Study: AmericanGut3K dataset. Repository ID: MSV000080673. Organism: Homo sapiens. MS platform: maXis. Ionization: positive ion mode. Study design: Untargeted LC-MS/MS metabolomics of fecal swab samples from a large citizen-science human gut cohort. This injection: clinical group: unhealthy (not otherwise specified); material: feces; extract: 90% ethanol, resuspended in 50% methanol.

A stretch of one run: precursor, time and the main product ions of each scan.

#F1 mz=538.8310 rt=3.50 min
[
221.135 : 25%
199.123 : 19%
178.114 : 14%
177.111 : 61%
155.098 : 15%
133.084 : 100%
124.079 : 26%
102.068 : 22%
89.058 : 87%
87.042 : 33%
]

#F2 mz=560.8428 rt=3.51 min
[
558.325 : 11%
243.150 : 13%
221.138 : 33%
199.123 : 29%
177.111 : 54%
155.098 : 32%
133.085 : 93%
102.067 : 13%
89.058 : 100%
80.055 : 11%
]

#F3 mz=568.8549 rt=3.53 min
[
567.303 : 31%
221.138 : 25%
210.113 : 25%
199.125 : 16%
188.102 : 14%
177.112 : 58%
166.089 : 17%
144.076 : 14%
133.085 : 100%
89.058 : 79%
]

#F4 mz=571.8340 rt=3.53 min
[
569.356 : 17%
569.315 : 14%
232.127 : 19%
221.140 : 20%
210.116 : 17%
188.102 : 31%
177.109 : 54%
133.084 : 81%
117.093 : 14%
89.058 : 100%
]

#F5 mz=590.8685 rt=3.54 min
[
590.868 : 13%
589.315 : 59%
221.137 : 19%
210.116 : 27%
199.124 : 13%
177.111 : 69%
166.087 : 16%
144.075 : 17%
133.084 : 99%
89.058 : 100%
]

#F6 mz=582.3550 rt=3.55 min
[
580.347 : 9%
265.167 : 11%
243.147 : 14%
221.137 : 27%
199.124 : 24%
177.111 : 70%
155.098 : 21%
133.084 : 87%
102.066 : 9%
89.058 : 100%
]

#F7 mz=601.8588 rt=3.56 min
[
601.862 : 100%
599.893 : 25%
593.848 : 28%
593.347 : 48%
591.366 : 30%
590.871 : 23%
276.155 : 21%
177.111 : 55%
133.085 : 67%
89.058 : 49%
]

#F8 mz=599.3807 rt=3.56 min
[
599.379 : 24%
593.343 : 59%
591.371 : 28%
590.867 : 64%
221.139 : 18%
177.110 : 39%
144.075 : 18%
134.088 : 23%
133.083 : 100%
89.059 : 92%
]

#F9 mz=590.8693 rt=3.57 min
[
265.164 : 19%
254.142 : 29%
243.147 : 22%
221.135 : 25%
177.110 : 74%
133.084 : 100%
103.036 : 25%
89.058 : 93%
87.042 : 22%
80.053 : 20%
]

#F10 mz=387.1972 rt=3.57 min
[
387.199 : 100%
351.017 : 4%
313.120 : 4%
303.826 : 5%
283.183 : 5%
189.072 : 5%
147.117 : 5%
134.057 : 4%
123.113 : 4%
89.056 : 19%
]

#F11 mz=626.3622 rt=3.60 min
[
624.373 : 17%
624.035 : 24%
623.868 : 18%
623.030 : 100%
541.011 : 17%
221.138 : 22%
199.124 : 12%
177.110 : 20%
133.085 : 38%
89.058 : 29%
]

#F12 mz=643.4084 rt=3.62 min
[
643.412 : 65%
637.378 : 27%
635.905 : 24%
635.388 : 39%
634.894 : 45%
188.101 : 22%
177.109 : 43%
144.076 : 25%
133.085 : 100%
89.057 : 63%
]

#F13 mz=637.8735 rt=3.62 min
[
634.351 : 15%
276.152 : 17%
265.161 : 28%
221.134 : 30%
210.115 : 22%
188.102 : 16%
177.111 : 100%
166.093 : 15%
133.085 : 97%
89.058 : 100%
]

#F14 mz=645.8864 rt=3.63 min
[
645.884 : 73%
643.909 : 26%
643.403 : 31%
634.900 : 39%
265.166 : 18%
221.135 : 35%
177.110 : 28%
133.085 : 100%
102.066 : 18%
89.057 : 71%
]

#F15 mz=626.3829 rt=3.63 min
[
624.035 : 33%
623.874 : 7%
623.030 : 100%
541.007 : 13%
265.164 : 7%
221.138 : 14%
199.132 : 9%
177.113 : 12%
133.085 : 26%
89.058 : 16%
]

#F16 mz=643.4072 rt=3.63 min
[
643.408 : 38%
637.380 : 52%
635.394 : 21%
634.898 : 25%
265.162 : 24%
199.128 : 28%
177.111 : 36%
166.091 : 24%
133.082 : 73%
89.057 : 100%
]

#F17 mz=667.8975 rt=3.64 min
[
667.898 : 100%
665.917 : 33%
665.425 : 34%
659.389 : 25%
656.908 : 24%
177.110 : 51%
166.090 : 22%
144.077 : 21%
133.084 : 76%
89.058 : 58%
]

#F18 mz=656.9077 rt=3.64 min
[
656.905 : 17%
655.363 : 36%
653.872 : 13%
265.164 : 11%
221.131 : 19%
188.101 : 15%
177.110 : 36%
133.084 : 100%
107.070 : 12%
89.058 : 73%
]

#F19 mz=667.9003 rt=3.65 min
[
667.895 : 59%
665.931 : 42%
665.418 : 37%
656.912 : 19%
221.136 : 40%
177.112 : 78%
166.091 : 22%
133.085 : 100%
89.058 : 82%
87.045 : 18%
]

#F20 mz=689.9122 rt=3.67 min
[
689.913 : 100%
687.933 : 61%
687.438 : 53%
681.887 : 25%
678.922 : 20%
243.152 : 19%
177.111 : 56%
133.083 : 41%
102.066 : 17%
89.058 : 54%
]

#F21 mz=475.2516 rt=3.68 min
[
475.251 : 100%
232.128 : 3%
221.139 : 4%
210.112 : 2%
199.125 : 3%
177.112 : 7%
155.099 : 3%
144.076 : 4%
133.085 : 11%
89.059 : 7%
]

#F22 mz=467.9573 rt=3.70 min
[
435.266 : 20%
232.125 : 19%
221.138 : 18%
215.128 : 86%
188.102 : 16%
177.112 : 40%
155.096 : 21%
133.084 : 100%
124.079 : 33%
89.058 : 90%
]

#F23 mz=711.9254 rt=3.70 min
[
711.928 : 100%
709.949 : 54%
709.444 : 54%
703.412 : 26%
243.123 : 14%
221.136 : 29%
178.112 : 15%
177.113 : 49%
133.085 : 93%
89.058 : 50%
]

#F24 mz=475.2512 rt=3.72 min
[
475.252 : 100%
221.133 : 8%
199.128 : 11%
177.112 : 38%
155.097 : 18%
146.094 : 10%
133.084 : 76%
124.079 : 26%
102.068 : 13%
89.058 : 73%
]

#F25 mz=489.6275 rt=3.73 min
[
221.139 : 23%
199.126 : 19%
177.109 : 58%
166.088 : 47%
144.074 : 20%
133.084 : 97%
124.079 : 27%
102.066 : 29%
89.059 : 100%
87.043 : 23%
]

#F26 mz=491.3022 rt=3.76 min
[
489.229 : 22%
243.152 : 13%
221.136 : 15%
177.109 : 51%
168.108 : 23%
155.098 : 24%
133.084 : 100%
102.067 : 21%
89.058 : 51%
87.041 : 25%
]

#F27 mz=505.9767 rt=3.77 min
[
243.147 : 13%
199.125 : 16%
177.114 : 55%
155.096 : 31%
146.094 : 17%
133.085 : 100%
124.081 : 29%
102.066 : 23%
89.058 : 79%
80.055 : 26%
]

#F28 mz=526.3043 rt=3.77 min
[
235.788 : 28%
232.129 : 27%
215.128 : 44%
210.116 : 28%
177.113 : 67%
166.088 : 58%
144.077 : 37%
133.083 : 95%
102.067 : 42%
89.057 : 100%
]

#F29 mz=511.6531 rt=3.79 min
[
221.135 : 30%
215.125 : 53%
177.111 : 34%
168.104 : 25%
166.090 : 33%
133.085 : 100%
124.082 : 20%
117.092 : 20%
103.035 : 27%
89.058 : 81%
]

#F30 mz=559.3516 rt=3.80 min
[
559.348 : 17%
542.320 : 9%
541.323 : 23%
523.310 : 17%
303.178 : 8%
259.151 : 15%
216.131 : 19%
215.126 : 100%
133.084 : 11%
89.058 : 11%
]

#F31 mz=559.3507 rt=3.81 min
[
557.645 : 30%
557.311 : 19%
542.329 : 9%
541.319 : 19%
523.311 : 22%
259.153 : 17%
216.128 : 12%
215.127 : 100%
133.084 : 13%
89.058 : 12%
]

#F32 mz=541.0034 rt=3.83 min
[
523.313 : 41%
215.127 : 54%
210.116 : 28%
177.111 : 54%
146.092 : 32%
133.085 : 64%
124.080 : 47%
102.068 : 18%
89.058 : 100%
87.043 : 49%
]

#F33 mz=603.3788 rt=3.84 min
[
603.378 : 16%
585.344 : 19%
567.334 : 8%
303.178 : 18%
259.150 : 9%
216.133 : 14%
215.127 : 100%
197.114 : 5%
133.085 : 7%
89.059 : 8%
]

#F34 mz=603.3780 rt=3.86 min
[
603.375 : 18%
585.348 : 22%
568.340 : 7%
567.334 : 19%
303.180 : 18%
259.151 : 17%
216.129 : 17%
215.127 : 100%
133.084 : 11%
89.058 : 9%
]

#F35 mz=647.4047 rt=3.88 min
[
647.405 : 28%
629.374 : 10%
611.360 : 6%
347.210 : 5%
303.180 : 12%
259.153 : 19%
216.131 : 16%
215.126 : 100%
133.084 : 11%
89.058 : 10%
]

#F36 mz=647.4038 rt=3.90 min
[
647.405 : 37%
629.367 : 9%
611.361 : 11%
347.211 : 11%
303.184 : 15%
259.153 : 14%
216.129 : 6%
215.126 : 100%
133.090 : 8%
89.057 : 14%
]

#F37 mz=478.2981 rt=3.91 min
[
478.299 : 100%
399.347 : 16%
398.338 : 31%
382.340 : 10%
381.331 : 42%
380.330 : 96%
349.175 : 12%
177.110 : 7%
133.084 : 12%
89.058 : 9%
]

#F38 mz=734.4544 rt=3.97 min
[
734.458 : 100%
717.431 : 19%
699.430 : 5%
479.289 : 5%
303.181 : 13%
259.154 : 19%
216.128 : 10%
215.126 : 63%
133.085 : 11%
89.059 : 9%
]

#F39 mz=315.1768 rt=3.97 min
[
315.175 : 100%
289.156 : 11%
257.092 : 8%
230.143 : 10%
229.142 : 8%
212.195 : 9%
152.072 : 8%
133.065 : 7%
108.086 : 8%
99.041 : 7%
]

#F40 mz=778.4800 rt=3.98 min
[
778.480 : 100%
761.461 : 6%
347.209 : 4%
303.178 : 4%
259.155 : 14%
216.129 : 9%
215.126 : 91%
177.114 : 6%
133.086 : 15%
89.057 : 11%
]

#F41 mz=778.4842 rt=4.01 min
[
778.484 : 84%
661.419 : 11%
505.296 : 14%
391.232 : 13%
347.227 : 12%
259.150 : 36%
241.140 : 13%
215.126 : 100%
133.082 : 22%
89.058 : 36%
]

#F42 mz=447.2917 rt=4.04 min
[
447.293 : 100%
430.333 : 4%
429.125 : 3%
427.247 : 6%
351.200 : 4%
291.117 : 3%
237.070 : 4%
215.128 : 10%
193.048 : 10%
149.032 : 3%
]

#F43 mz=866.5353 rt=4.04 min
[
866.542 : 54%
749.468 : 13%
530.308 : 12%
411.176 : 13%
303.176 : 19%
216.131 : 12%
215.127 : 100%
197.116 : 13%
117.094 : 14%
89.057 : 17%
]

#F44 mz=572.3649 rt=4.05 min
[
572.366 : 83%
555.342 : 32%
537.322 : 29%
366.073 : 14%
283.178 : 13%
230.148 : 18%
229.142 : 100%
177.116 : 26%
133.084 : 54%
89.058 : 56%
]

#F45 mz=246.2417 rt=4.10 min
[
246.243 : 100%
229.229 : 5%
228.231 : 12%
143.023 : 5%
131.972 : 6%
124.087 : 6%
115.051 : 6%
111.078 : 6%
106.086 : 7%
88.072 : 9%
]

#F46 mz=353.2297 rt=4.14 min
[
317.885 : 57%
265.179 : 63%
253.928 : 94%
239.140 : 59%
175.109 : 88%
155.976 : 63%
143.104 : 100%
133.101 : 67%
131.084 : 76%
95.048 : 65%
]

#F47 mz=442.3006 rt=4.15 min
[
442.304 : 17%
440.305 : 4%
425.277 : 22%
406.288 : 4%
237.067 : 4%
177.113 : 4%
144.110 : 10%
143.106 : 100%
134.090 : 5%
133.084 : 4%
]

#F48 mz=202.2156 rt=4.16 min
[
202.217 : 100%
185.209 : 11%
184.202 : 6%
181.164 : 9%
174.193 : 6%
95.083 : 6%
85.099 : 6%
84.088 : 8%
]

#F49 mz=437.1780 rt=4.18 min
[
437.178 : 100%
395.249 : 13%
387.704 : 7%
377.160 : 41%
360.185 : 7%
317.137 : 13%
236.139 : 8%
235.131 : 39%
175.107 : 18%
143.107 : 10%
]

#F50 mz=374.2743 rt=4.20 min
[
374.271 : 11%
356.263 : 20%
355.262 : 100%
337.249 : 12%
319.246 : 11%
309.254 : 16%
215.177 : 20%
173.126 : 8%
161.130 : 8%
121.100 : 12%
]

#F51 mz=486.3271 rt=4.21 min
[
486.327 : 32%
470.301 : 10%
469.305 : 28%
373.274 : 12%
275.181 : 4%
177.110 : 4%
144.110 : 13%
143.105 : 100%
133.080 : 4%
89.059 : 4%
]

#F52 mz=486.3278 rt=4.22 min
[
486.329 : 22%
470.303 : 7%
469.299 : 22%
373.275 : 4%
355.265 : 3%
275.185 : 4%
145.114 : 4%
144.107 : 4%
143.105 : 100%
133.086 : 6%
]

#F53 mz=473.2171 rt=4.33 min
[
473.211 : 8%
471.259 : 16%
375.288 : 11%
358.278 : 13%
357.278 : 100%
297.185 : 9%
291.174 : 10%
257.224 : 10%
240.143 : 9%
133.100 : 11%
]

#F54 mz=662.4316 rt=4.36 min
[
662.432 : 100%
660.898 : 6%
646.428 : 7%
645.409 : 18%
275.180 : 5%
177.108 : 13%
144.108 : 7%
143.106 : 59%
133.085 : 11%
89.058 : 9%
]

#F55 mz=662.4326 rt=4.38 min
[
662.433 : 100%
660.375 : 11%
660.324 : 9%
660.190 : 8%
645.413 : 26%
202.167 : 8%
177.111 : 20%
143.105 : 99%
133.084 : 18%
131.070 : 11%
]

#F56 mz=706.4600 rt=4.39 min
[
706.461 : 100%
689.424 : 8%
607.367 : 11%
493.185 : 5%
221.141 : 8%
216.070 : 5%
177.110 : 6%
144.110 : 18%
143.105 : 90%
89.060 : 22%
]

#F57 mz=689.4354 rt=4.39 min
[
689.427 : 12%
687.382 : 12%
685.038 : 10%
624.145 : 10%
607.921 : 9%
178.106 : 9%
177.112 : 19%
143.104 : 100%
133.084 : 35%
89.056 : 12%
]

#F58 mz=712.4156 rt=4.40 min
[
712.418 : 100%
709.391 : 7%
516.761 : 6%
429.219 : 7%
413.225 : 7%
398.057 : 7%
295.690 : 6%
282.207 : 8%
249.987 : 8%
133.088 : 8%
]

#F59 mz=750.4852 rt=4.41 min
[
750.485 : 60%
747.427 : 10%
525.784 : 10%
397.178 : 9%
278.975 : 9%
187.129 : 8%
143.105 : 100%
143.023 : 8%
133.082 : 10%
89.057 : 25%
]

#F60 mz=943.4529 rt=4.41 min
[
472.208 : 6%
471.198 : 11%
375.287 : 10%
359.288 : 8%
358.281 : 26%
357.278 : 100%
339.266 : 7%
207.140 : 5%
201.161 : 6%
121.102 : 6%
]
